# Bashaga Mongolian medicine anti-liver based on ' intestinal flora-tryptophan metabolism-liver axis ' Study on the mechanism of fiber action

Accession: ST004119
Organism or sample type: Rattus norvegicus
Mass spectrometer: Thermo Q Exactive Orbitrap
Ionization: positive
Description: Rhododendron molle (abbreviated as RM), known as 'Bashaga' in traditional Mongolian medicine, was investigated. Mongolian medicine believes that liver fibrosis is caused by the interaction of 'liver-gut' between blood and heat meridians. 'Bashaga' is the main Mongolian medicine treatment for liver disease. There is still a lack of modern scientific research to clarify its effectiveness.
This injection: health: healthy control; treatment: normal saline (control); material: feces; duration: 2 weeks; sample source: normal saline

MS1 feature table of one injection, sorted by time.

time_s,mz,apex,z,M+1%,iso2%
637,247.1669,4.2e5,-,-,-
637,180.0222,3.1e5,-,-,-
637,808.5783,3.1e5,-,-,-
637,556.5304,2.9e5,-,-,-
637,248.1495,2.6e5,-,-,-
637,605.3153,2.4e5,-,-,-
637,170.9810,2.4e5,-,-,-
637,573.3175,2.4e5,-,-,-
637,675.3197,2.3e5,-,-,-
637,572.3638,2.3e5,-,-,-
637,109.5158,2.1e5,-,-,-
637,728.4061,2.0e5,-,-,-
639,483.3665,1.9e6,-,-,-
639,416.3650,1.5e6,1,25,-
639,179.9857,1.5e6,-,-,-
639,415.3574,8.5e5,-,-,-
639,936.6835,8.3e5,-,-,-
639,738.5351,7.8e5,-,-,-
639,228.2325,3.6e5,-,-,-
639,297.2424,2.3e5,-,-,-
639,184.0839,1.9e5,-,-,-
642,369.2612,9.4e5,-,-,-
642,364.3058,8.2e5,-,-,-
642,694.5095,6.8e5,-,-,-
642,221.0122,5.7e5,-,-,-
642,433.3681,5.5e5,-,-,-
642,286.9065,2.4e5,-,-,-
642,443.2986,2.2e5,-,-,-
642,165.1138,2.2e5,-,-,-
642,111.0247,2.1e5,-,-,-
644,122.0968,1.2e6,-,-,-
644,446.8322,1.0e6,-,-,-
644,460.3012,8.1e5,-,-,-
644,363.2896,6.3e5,-,-,-
644,182.0225,4.4e5,-,-,-
644,183.9889,3.4e5,-,-,-
644,764.5523,3.0e5,-,-,-
644,301.1625,2.0e5,-,-,-
644,293.2111,1.9e5,-,-,-
646,435.8104,1.8e6,2,38,-
646,853.5855,1.4e6,-,-,-
646,461.3630,1.0e6,-,-,-
646,438.2876,8.6e5,-,-,-
646,485.3571,7.1e5,-,-,-
646,443.3522,6.6e5,-,-,-
646,650.4836,3.3e5,-,-,-
646,195.0093,3.1e5,-,-,-
646,331.2068,3.1e5,-,-,-
646,200.3130,1.6e5,-,-,-
648,575.4675,9.0e5,1,42,-
648,483.3087,2.9e5,-,-,-
648,431.1890,2.1e5,-,-,-
650,584.4008,2.0e6,-,-,-
650,587.3806,1.4e6,-,-,-
650,435.3082,2.9e5,-,-,-
650,101.0351,2.8e5,-,-,-
650,174.1280,2.5e5,-,-,-
650,421.7944,2.3e5,-,-,-
650,112.0238,1.7e5,-,-,-
652,562.8893,1.7e6,-,-,-
652,421.3096,1.3e6,-,-,-
652,439.3206,8.4e5,-,-,-
652,567.3433,6.6e5,-,-,-
652,629.4172,5.6e5,1,45,-
652,165.0913,5.4e5,-,-,-
652,399.3259,4.6e5,-,-,-
652,206.0207,4.2e5,-,-,-
652,401.3418,2.9e5,-,-,-
652,243.9417,1.8e5,-,-,-
654,545.3291,8.9e5,-,-,-
654,584.4229,2.7e5,-,-,-
656,677.4806,1.8e6,-,-,-
656,518.8633,1.1e6,-,-,-
656,296.2951,3.7e5,-,-,-
656,533.3271,3.4e5,-,-,-
656,101.0715,3.1e5,-,-,-
659,974.6623,1.8e6,-,-,-
659,663.9486,1.3e6,-,-,-
659,665.9249,1.0e6,-,-,-
659,473.3993,4.3e5,-,-,-
659,200.2194,2.7e5,-,-,-
659,172.9566,2.6e5,-,-,-
661,299.2582,1.3e6,-,-,-
661,542.3902,7.7e5,-,-,-
661,281.2476,7.3e5,-,-,-
661,670.4681,4.3e5,-,-,-
661,443.8077,2.8e5,-,-,-
661,370.3318,2.4e5,-,-,-
663,481.3656,1.9e6,-,-,-
663,602.3634,1.7e6,2,79,-
663,441.3729,9.0e5,1,29,-
663,624.3768,8.9e5,2,69,-
663,476.4104,6.0e5,-,-,-
663,149.1327,5.4e5,-,-,-
663,675.4799,4.9e5,-,-,-
663,412.2332,4.2e5,-,-,-
663,504.4413,3.1e5,-,-,-
663,687.4780,2.7e5,-,-,-
663,200.2070,2.0e5,-,-,-
665,203.1796,2.0e6,-,-,-
